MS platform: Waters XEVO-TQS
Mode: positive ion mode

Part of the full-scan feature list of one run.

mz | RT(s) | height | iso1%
605.141 | 544 | 6.2e7 | -
605.269 | 544 | 6.2e7 | -
605.334 | 544 | 5.9e7 | -
605.398 | 544 | 5.7e7 | -
605.205 | 544 | 5.7e7 | -
603.797 | 544 | 5.6e7 | -
605.590 | 544 | 4.6e7 | -
605.782 | 544 | 2.9e7 | -
605.974 | 544 | 2.0e7 | -
609.687 | 544 | 1.7e7 | -
606.230 | 544 | 1.7e7 | -
606.294 | 544 | 1.5e7 | -
609.751 | 544 | 1.5e7 | -
345.259 | 544 | 7.8e6 | -
606.870 | 544 | 7.1e6 | -
177.233 | 544 | 6.3e6 | -
177.297 | 544 | 6.0e6 | -
604.373 | 545 | 1.3e8 | -
604.309 | 545 | 1.3e8 | -
604.501 | 545 | 1.3e8 | -
604.181 | 545 | 1.3e8 | -
604.117 | 545 | 1.3e8 | -
604.565 | 545 | 1.2e8 | -
604.053 | 545 | 1.2e8 | -
603.861 | 545 | 8.2e7 | -
604.949 | 545 | 6.9e7 | -
605.077 | 545 | 6.2e7 | -
605.462 | 545 | 5.6e7 | -
605.526 | 545 | 5.4e7 | -
605.718 | 545 | 3.5e7 | -
605.910 | 545 | 2.7e7 | -
609.431 | 545 | 2.7e7 | -
609.303 | 545 | 2.6e7 | -
606.102 | 545 | 1.9e7 | -
606.166 | 545 | 1.5e7 | -
609.943 | 545 | 1.4e7 | -
606.422 | 545 | 1.4e7 | -
610.135 | 545 | 1.3e7 | -
610.071 | 545 | 1.3e7 | -
606.614 | 545 | 1.1e7 | -
345.323 | 545 | 9.0e6 | -
645.540 | 545 | 8.3e6 | -
644.963 | 545 | 7.1e6 | -
646.116 | 545 | 5.9e6 | -
609.175 | 546 | 2.9e7 | -
609.111 | 546 | 2.7e7 | -
609.367 | 546 | 2.7e7 | -
609.815 | 546 | 1.4e7 | -
645.348 | 546 | 1.1e7 | -
610.327 | 546 | 1.1e7 | -
645.283 | 546 | 1.0e7 | -
645.219 | 546 | 9.4e6 | -
645.091 | 546 | 9.4e6 | -
645.412 | 546 | 8.9e6 | -
645.476 | 546 | 8.3e6 | -
645.156 | 546 | 8.3e6 | -
645.604 | 546 | 7.8e6 | -
645.027 | 546 | 7.3e6 | -
645.668 | 546 | 7.3e6 | -
646.052 | 546 | 6.6e6 | -
645.860 | 546 | 5.7e6 | -
605.654 | 547 | 4.0e7 | -
608.919 | 547 | 2.2e7 | -
606.550 | 547 | 1.2e7 | -
606.742 | 547 | 9.0e6 | -
177.105 | 547 | 6.8e6 | -
177.169 | 547 | 6.5e6 | -
604.821 | 548 | 7.6e7 | -
603.733 | 548 | 1.8e7 | -
606.678 | 548 | 9.0e6 | -
176.977 | 548 | 5.8e6 | -
605.013 | 549 | 6.6e7 | -
608.791 | 550 | 1.4e7 | -
111.207 | 550 | 7.5e6 | -
111.079 | 550 | 7.0e6 | -
111.335 | 550 | 6.8e6 | -
110.759 | 550 | 6.6e6 | -
610.839 | 550 | 5.7e6 | -
608.855 | 551 | 1.8e7 | -
167.243 | 551 | 7.6e6 | -
610.711 | 551 | 7.2e6 | -
609.559 | 552 | 2.3e7 | -
111.015 | 552 | 6.7e6 | -
609.495 | 553 | 2.3e7 | -
167.435 | 555 | 5.9e6 | -
166.923 | 556 | 6.6e6 | -
167.371 | 556 | 6.0e6 | -
166.987 | 557 | 7.6e6 | -
111.271 | 560 | 8.1e6 | -
217.448 | 572 | 2.9e7 | -
216.744 | 573 | 2.8e7 | -
216.680 | 573 | 2.4e7 | -
217.512 | 573 | 2.2e7 | -
217.384 | 574 | 3.3e7 | -
217.640 | 574 | 1.1e7 | -
217.769 | 574 | 6.8e6 | -
216.616 | 575 | 1.6e7 | -
217.576 | 575 | 1.4e7 | -
216.936 | 578 | 4.2e7 | -
